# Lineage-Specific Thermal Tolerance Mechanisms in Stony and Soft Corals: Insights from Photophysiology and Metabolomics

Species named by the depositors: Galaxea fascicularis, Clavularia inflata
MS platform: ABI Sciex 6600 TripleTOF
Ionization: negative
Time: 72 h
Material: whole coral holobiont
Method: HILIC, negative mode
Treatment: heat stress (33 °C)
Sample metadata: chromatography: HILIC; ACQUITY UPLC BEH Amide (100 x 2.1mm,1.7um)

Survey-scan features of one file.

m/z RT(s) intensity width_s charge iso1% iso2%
877.441 361 7.1e3 5 - - -
467.539 361 7.1e3 4 - - -
730.045 361 6.9e3 5 - - -
891.014 361 6.8e3 2 - - -
734.943 361 6.7e3 6 - - -
222.317 361 6.3e3 8 - - -
1150.875 361 5.7e3 5 - - -
1109.862 361 5.6e3 6 - - -
717.985 361 4.9e3 4 - - -
455.011 361 4.6e3 4 - - -
942.995 362 3.3e4 6 1 72 14
669.476 362 3.2e4 6 - - -
804.459 362 2.9e4 5 2 61 -
792.481 362 2.9e4 4 - - -
886.464 362 2.5e4 5 2 62 -
628.473 362 2.4e4 6 - - -
876.937 362 2.1e4 7 - - -
689.471 362 2.0e4 4 - - -
1102.952 362 2.0e4 3 - - -
980.449 362 1.9e4 4 - - -
140.576 362 1.7e4 8 - - -
673.023 362 1.6e4 7 - - -
857.446 362 1.6e4 6 - - -
635.991 362 1.2e4 5 - - -
811.972 362 9.7e3 5 - - -
587.472 362 9.5e3 7 - - -
701.451 362 8.9e3 4 - - -
385.798 362 8.6e3 6 - - -
1086.407 362 7.8e3 6 - - -
1127.901 362 7.7e3 6 - - -
1052.929 362 6.6e3 4 - - -
1005.931 362 5.0e3 2 - - -
770.971 362 2.2e4 5 - - -
816.438 362 1.9e4 7 - - -
640.453 362 1.5e4 7 - - -
555.075 362 1.1e4 4 - - -
637.074 362 9.6e3 2 - - -
1097.884 362 9.5e3 7 - - -
719.083 362 8.8e3 2 - - -
783.452 362 8.1e3 7 - - -
